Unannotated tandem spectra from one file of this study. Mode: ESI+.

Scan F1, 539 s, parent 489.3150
489.3151|1000

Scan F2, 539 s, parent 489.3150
149.0020|84,
150.0099|179,
186.0465|106,
199.0542|220,
200.0620|217,
253.1012|105,
267.1166|199,
459.3042|182,
489.3148|1000

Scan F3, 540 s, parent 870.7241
96.7479|46,
870.7205|1000

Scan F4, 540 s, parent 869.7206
96.6366|49,
869.7192|1000

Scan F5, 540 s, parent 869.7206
96.6365|47,
869.7185|1000

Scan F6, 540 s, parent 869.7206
96.6365|46,
869.7181|1000

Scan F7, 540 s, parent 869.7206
96.6364|45,
869.7176|1000

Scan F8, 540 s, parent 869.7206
96.6363|42,
869.7162|1000

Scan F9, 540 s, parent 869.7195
869.7196|1000

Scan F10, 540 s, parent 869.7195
96.6365|51,
869.7195|1000

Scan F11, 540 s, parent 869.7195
96.6365|50,
869.7195|1000

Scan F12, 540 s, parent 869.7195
96.6366|50,
869.7198|1000

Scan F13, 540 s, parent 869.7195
784.5724|63,
869.7195|1000

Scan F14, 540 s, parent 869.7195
784.5722|97,
869.7192|1000

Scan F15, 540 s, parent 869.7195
869.7197|1000

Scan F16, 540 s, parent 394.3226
81.0447|90,
88.9648|13,
101.0709|11,
107.9667|11,
144.9821|243,
145.9855|10,
146.9803|111,
202.0777|1000,
203.0809|141,
315.2317|19,
352.3393|19,
377.3201|124,
378.3235|37,
379.3370|19,
394.3227|23

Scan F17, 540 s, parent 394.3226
69.0699|1000,
394.3195|846

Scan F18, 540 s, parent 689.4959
689.4960|1000

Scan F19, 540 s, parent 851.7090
94.6353|51,
851.7093|1000

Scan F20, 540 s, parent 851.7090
94.6353|51,
851.7091|1000

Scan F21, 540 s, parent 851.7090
94.6354|51,
851.7100|1000

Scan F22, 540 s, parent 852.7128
851.7090|1000,
852.7124|557

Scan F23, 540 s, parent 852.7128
94.7469|51,
852.7129|1000

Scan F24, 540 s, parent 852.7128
94.7469|50,
852.7131|1000

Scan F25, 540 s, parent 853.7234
94.8591|49,
853.7232|1000

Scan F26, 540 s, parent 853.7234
94.8592|50,
853.7236|1000

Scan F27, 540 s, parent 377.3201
359.3419|1000

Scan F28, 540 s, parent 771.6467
85.7394|50,
771.6470|1000

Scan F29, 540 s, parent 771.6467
85.7394|49,
771.6467|1000

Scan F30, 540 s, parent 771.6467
85.7394|49,
771.6473|1000

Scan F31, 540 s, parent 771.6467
85.7394|49,
771.6467|1000

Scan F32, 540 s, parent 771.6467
771.6468|1000

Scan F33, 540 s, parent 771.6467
771.6477|1000

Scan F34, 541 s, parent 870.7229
81.0447|80,
144.9821|183,
146.9803|84,
202.0777|1000,
203.0809|132,
377.3201|58,
395.3306|70,
481.2922|129,
760.5845|87,
766.6910|56,
771.6467|283,
772.6500|150,
797.6622|84,
798.6655|52,
799.6768|80,
825.6932|71,
827.7083|85,
870.7228|192

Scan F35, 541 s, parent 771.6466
81.0698|21,
95.0855|27,
515.4090|19,
517.4229|14,
771.6466|1000

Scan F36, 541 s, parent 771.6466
771.6461|1000

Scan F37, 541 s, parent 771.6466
771.6467|1000

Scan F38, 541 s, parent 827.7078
91.9685|49,
95.0855|27,
571.4692|41,
827.7082|1000

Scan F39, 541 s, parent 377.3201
377.3201|1000

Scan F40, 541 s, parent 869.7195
615.4960|9,
869.7200|1000

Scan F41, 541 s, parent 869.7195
96.6366|50,
869.7198|1000

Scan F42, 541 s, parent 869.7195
96.6365|50,
869.7198|1000

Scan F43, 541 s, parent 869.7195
96.6366|50,
869.7201|1000

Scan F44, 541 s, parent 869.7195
96.6366|51,
869.7201|1000

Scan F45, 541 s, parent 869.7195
96.6366|50,
869.7204|1000

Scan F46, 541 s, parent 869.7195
869.7200|1000

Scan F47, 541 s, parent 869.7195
96.6366|50,
869.7199|1000

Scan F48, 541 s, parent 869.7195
96.6366|50,
869.7195|1000

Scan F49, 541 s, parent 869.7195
96.6365|50,
869.7196|1000

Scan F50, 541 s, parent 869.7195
96.6365|50,
869.7191|1000

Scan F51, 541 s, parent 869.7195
869.7198|1000

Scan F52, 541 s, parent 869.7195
869.7196|1000

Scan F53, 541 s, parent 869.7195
869.7198|1000

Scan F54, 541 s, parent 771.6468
771.6469|1000

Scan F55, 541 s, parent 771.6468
81.0698|8,
95.0854|9,
109.1009|6,
515.4064|8,
517.4220|7,
771.6462|1000

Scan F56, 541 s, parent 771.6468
85.7394|49,
771.6467|1000

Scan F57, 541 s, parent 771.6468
85.7393|47,
771.6452|1000

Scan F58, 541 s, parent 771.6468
85.7394|48,
771.6462|1000

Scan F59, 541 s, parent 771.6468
85.7393|47,
771.6457|1000

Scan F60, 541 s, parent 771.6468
85.7393|50,
771.6465|1000
